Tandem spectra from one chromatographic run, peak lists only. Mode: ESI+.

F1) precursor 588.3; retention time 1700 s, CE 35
272.1:15 371.3:14 542.6:14 552.2:13 558.0:22 569.2:15 570.2:100 571.3:73 578.5:24 579.5:24

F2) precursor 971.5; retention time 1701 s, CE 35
454.3:18 514.4:18 815.4:69 910.9:18 911.6:100 929.5:40 936.4:25 952.5:21 953.4:88 954.3:17

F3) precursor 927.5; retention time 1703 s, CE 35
293.1:18 359.3:33 406.2:17 569.2:26 634.5:14 637.3:11 654.3:10 892.6:19 909.5:40 910.5:100

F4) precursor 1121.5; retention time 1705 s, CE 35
494.3:19 585.0:17 588.4:59 716.3:16 1030.6:22 1077.5:36 1091.5:18 1102.7:16 1103.6:64 1104.5:100

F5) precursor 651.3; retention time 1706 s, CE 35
265.2:17 293.1:27 342.3:14 359.3:100 616.4:18 617.5:13 632.4:29 633.2:60 634.3:90 641.9:26

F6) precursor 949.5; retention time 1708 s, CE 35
775.4:4 792.9:11 793.5:100 889.0:10 889.6:28 913.3:2 931.4:61 932.5:4

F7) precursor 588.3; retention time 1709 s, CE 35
272.1:15 541.9:12 557.6:14 558.5:20 565.9:16 569.3:15 570.1:100 571.2:77 578.9:28 579.7:13

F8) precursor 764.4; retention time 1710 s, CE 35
357.4:61 359.4:50 649.7:28 703.9:24 718.0:24 729.3:35 734.2:32 745.7:100 746.4:83 747.4:94

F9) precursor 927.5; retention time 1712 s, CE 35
293.2:17 359.3:35 406.1:23 541.3:15 569.3:32 634.4:17 892.4:27 908.7:12 909.7:51 910.5:100

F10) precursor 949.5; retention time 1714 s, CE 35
775.5:4 793.4:100 888.9:10 889.6:25 930.9:13 931.6:40 932.6:3

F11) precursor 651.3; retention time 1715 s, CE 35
293.0:38 359.3:100 591.3:18 615.0:22 616.2:30 632.2:22 633.0:92 633.7:25 634.4:76 641.7:34

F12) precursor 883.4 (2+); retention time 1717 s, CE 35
637.3:49 723.0:25 765.4:60 766.6:49 864.5:18 865.5:100 866.4:39 912.5:17 1113.6:17 1284.6:18

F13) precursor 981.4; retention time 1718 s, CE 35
645.3:7 813.4:7 902.8:5 903.6:7 920.5:45 921.4:100 936.4:10 937.5:8 962.5:10 963.5:17

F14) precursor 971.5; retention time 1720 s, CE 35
454.2:23 514.3:25 815.4:74 911.0:32 911.7:96 929.5:42 936.5:26 952.1:37 952.8:27 953.4:100

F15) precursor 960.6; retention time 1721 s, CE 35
529.4:21 574.3:15 668.4:26 670.5:17 687.4:14 769.5:15 925.6:50 926.6:26 942.7:75 943.6:100

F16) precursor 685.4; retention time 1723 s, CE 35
299.2:34 370.3:10 412.1:15 483.4:7 648.9:7 650.5:8 666.9:30 667.8:44 668.7:100 676.1:10

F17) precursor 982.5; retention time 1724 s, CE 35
808.5:5 826.5:100 921.5:17 922.6:67 923.6:2 938.5:3 946.2:3 963.8:9 964.6:65 965.6:8

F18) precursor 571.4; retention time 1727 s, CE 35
175.0:16 370.3:16 527.1:19 536.3:19 541.2:26 552.4:28 553.0:100 553.8:56 554.4:56 562.1:41

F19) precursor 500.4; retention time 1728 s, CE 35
175.1:16 255.2:12 464.1:10 469.8:48 470.6:43 481.5:16 482.3:76 483.2:44 491.0:100 491.9:10

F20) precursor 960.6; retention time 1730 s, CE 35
529.3:23 571.5:19 574.4:20 642.5:21 668.5:23 925.7:55 926.6:24 941.8:23 942.7:88 943.5:100

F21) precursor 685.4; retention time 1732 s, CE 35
299.2:38 370.3:12 412.2:12 570.8:12 650.5:11 655.2:11 666.1:10 667.0:62 667.9:40 668.5:100

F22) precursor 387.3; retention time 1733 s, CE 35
175.1:96 213.1:14 271.1:11 343.2:22 351.5:11 352.3:74 359.0:15 368.2:14 369.0:100 370.2:61

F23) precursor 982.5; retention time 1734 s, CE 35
826.5:100 904.3:5 921.6:24 922.5:87 938.7:4 946.3:5 962.1:5 963.8:14 964.6:71 965.6:10

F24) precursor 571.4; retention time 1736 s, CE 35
298.0:13 458.2:13 526.0:14 536.2:13 552.0:15 553.0:100 553.9:33 554.5:41 561.0:13 561.9:21

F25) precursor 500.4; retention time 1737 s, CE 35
175.0:9 255.1:8 464.2:7 465.2:7 470.0:58 471.1:12 482.2:100 483.3:37 491.0:72 491.9:9

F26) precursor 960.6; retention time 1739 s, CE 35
574.3:17 642.3:15 668.4:15 670.5:16 685.5:13 769.4:14 925.6:40 926.6:20 942.6:83 943.6:100

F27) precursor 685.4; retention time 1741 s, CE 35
299.3:31 370.3:18 649.1:13 650.3:11 666.2:16 667.0:72 667.8:29 668.5:100 675.0:15 676.0:20

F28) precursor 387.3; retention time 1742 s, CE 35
175.1:70 292.8:11 341.2:15 343.2:19 351.1:11 352.2:60 359.1:12 368.3:28 369.1:100 370.3:52

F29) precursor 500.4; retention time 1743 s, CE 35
175.1:8 255.0:10 464.0:11 465.1:11 470.0:65 471.1:14 482.2:100 483.3:36 491.0:56 492.0:9

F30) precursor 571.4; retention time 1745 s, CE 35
370.3:13 458.2:14 535.0:16 536.2:16 550.5:15 553.0:100 554.1:70 561.0:13 561.9:25 563.0:18

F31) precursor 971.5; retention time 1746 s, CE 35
514.3:16 815.4:44 856.6:20 911.5:52 916.8:18 929.4:18 935.0:17 950.9:17 952.9:43 953.6:100

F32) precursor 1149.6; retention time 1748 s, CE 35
595.5:56 694.3:36 887.4:45 904.3:32 914.5:33 932.4:42 937.5:42 1003.5:41 1131.5:100 1132.6:48

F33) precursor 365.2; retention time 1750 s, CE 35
120.0:7 129.1:45 130.1:39 147.0:100 191.1:13 218.1:34 219.1:9 330.2:20 346.2:7 347.1:26

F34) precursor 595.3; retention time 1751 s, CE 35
231.1:24 365.2:100 378.1:49 431.3:19 449.2:26 551.2:25 576.8:27 577.5:28 585.2:20 586.1:21

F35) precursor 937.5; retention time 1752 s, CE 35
365.2:17 595.5:23 694.4:30 720.4:15 756.5:14 773.4:13 774.4:12 918.5:17 919.5:33 920.4:100

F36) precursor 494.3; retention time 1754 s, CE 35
218.1:6 365.3:10 387.2:2 464.2:4 465.1:2 466.1:3 475.7:27 476.4:100 477.2:7 485.4:4

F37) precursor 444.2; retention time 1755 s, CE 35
201.1:26 226.1:10 244.2:24 325.1:11 343.1:23 408.3:10 409.2:11 416.3:9 426.0:100 427.3:76

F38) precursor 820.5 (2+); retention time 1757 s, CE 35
698.3:15 707.0:100 707.6:25 756.4:16 900.5:46 1001.6:13 1088.7:47 1089.8:12 1187.7:36 1412.9:16

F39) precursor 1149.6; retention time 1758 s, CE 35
595.3:100 694.4:51 914.5:48 915.3:55 932.4:48 937.5:73 1003.6:65 1130.9:59 1131.6:98 1132.6:79

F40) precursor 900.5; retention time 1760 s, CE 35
361.3:14 522.2:9 540.2:11 639.4:12 838.5:14 856.6:27 864.6:13 881.9:34 882.6:100 883.6:27

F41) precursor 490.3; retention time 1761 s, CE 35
158.1:3 175.1:8 244.6:3 245.2:7 343.2:3 361.2:30 454.4:6 455.2:6 472.2:100 473.3:13

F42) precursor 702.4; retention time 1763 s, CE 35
342.1:25 343.3:14 344.3:16 361.1:90 473.3:16 667.4:26 672.4:15 683.8:34 684.5:100 685.4:88

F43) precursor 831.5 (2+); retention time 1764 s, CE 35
709.2:13 718.2:65 800.8:26 808.6:14 809.7:100 812.9:15 813.5:17 814.2:30 822.7:40 1301.8:21

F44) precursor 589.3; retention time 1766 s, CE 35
175.2:7 229.1:7 245.2:8 343.2:10 344.2:16 361.3:100 553.5:10 554.4:13 571.2:76 572.4:29

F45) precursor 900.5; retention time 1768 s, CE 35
361.3:14 540.4:10 639.5:10 838.7:12 856.6:29 864.5:12 869.3:11 882.0:25 882.6:100 883.6:23

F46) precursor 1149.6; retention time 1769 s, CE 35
595.3:67 887.4:29 914.4:28 932.7:33 937.6:35 985.6:27 1003.4:33 1130.7:30 1131.6:100 1132.6:39

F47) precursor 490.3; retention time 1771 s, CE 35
175.1:8 227.1:3 245.2:9 343.1:3 361.2:34 454.2:9 455.3:8 471.7:26 472.4:100 473.2:18

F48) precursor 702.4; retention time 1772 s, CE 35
342.1:16 361.3:45 441.2:9 587.9:10 666.9:11 667.5:12 672.6:13 684.3:100 685.3:55 692.9:11

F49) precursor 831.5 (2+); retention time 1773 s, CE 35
709.3:24 718.1:100 800.4:22 801.3:19 809.4:79 810.1:58 813.2:58 813.9:26 822.8:46 1301.7:29

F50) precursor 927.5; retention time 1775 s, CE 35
293.1:18 359.3:45 406.1:28 569.3:35 634.4:18 654.3:14 892.4:30 908.9:40 909.8:68 910.6:100

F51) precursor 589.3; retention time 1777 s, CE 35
175.1:12 343.3:9 344.3:16 361.2:100 553.2:14 554.3:13 570.6:29 571.4:65 572.4:30 579.6:7

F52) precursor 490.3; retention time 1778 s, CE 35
158.0:4 175.2:8 245.2:9 361.3:30 454.2:9 455.2:7 469.9:3 471.6:22 472.3:100 473.2:17

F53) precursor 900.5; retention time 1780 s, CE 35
540.3:9 639.3:9 838.4:15 855.7:9 856.6:28 864.5:16 869.2:9 881.9:33 882.6:100 883.5:28

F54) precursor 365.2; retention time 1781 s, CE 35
129.1:32 130.1:18 147.0:83 218.1:25 219.0:10 321.1:14 329.1:10 330.1:21 346.9:100 348.1:26

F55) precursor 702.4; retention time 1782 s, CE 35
342.1:17 361.2:36 642.2:11 658.2:10 665.9:11 667.3:18 669.9:11 683.9:100 684.7:43 685.4:47

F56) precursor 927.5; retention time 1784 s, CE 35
293.1:12 359.1:33 406.1:18 440.1:12 541.2:14 569.2:33 634.3:12 892.4:18 909.2:69 910.6:100

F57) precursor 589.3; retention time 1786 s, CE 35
245.2:8 343.2:10 344.2:14 361.2:100 553.2:21 554.4:11 570.3:10 571.3:99 572.3:44 579.8:7

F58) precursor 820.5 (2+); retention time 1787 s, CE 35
689.3:18 706.9:100 707.6:80 756.8:27 802.6:21 900.6:60 1088.6:56 1089.6:21 1187.7:34 1188.7:20

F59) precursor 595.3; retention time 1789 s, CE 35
231.0:21 365.3:57 378.2:39 449.2:17 551.3:27 559.1:15 576.5:20 577.1:100 578.1:27 585.7:26

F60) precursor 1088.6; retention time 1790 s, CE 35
900.6:12 974.1:9 1015.5:9 1026.5:11 1040.7:10 1044.5:80 1052.4:15 1069.9:27 1070.7:100 1071.7:16

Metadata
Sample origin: Homo sapiens
Acquired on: Thermo LTQ XL
Treatment: exercise on treadmill
Method: gel loaded with 175ug_Peptide
Material: sweat
Fraction: gel slice 1
This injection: chromatography: Reversed phase; Easy-Spray PepMap 50µm x 150µm, 100Å, 2µm
Project: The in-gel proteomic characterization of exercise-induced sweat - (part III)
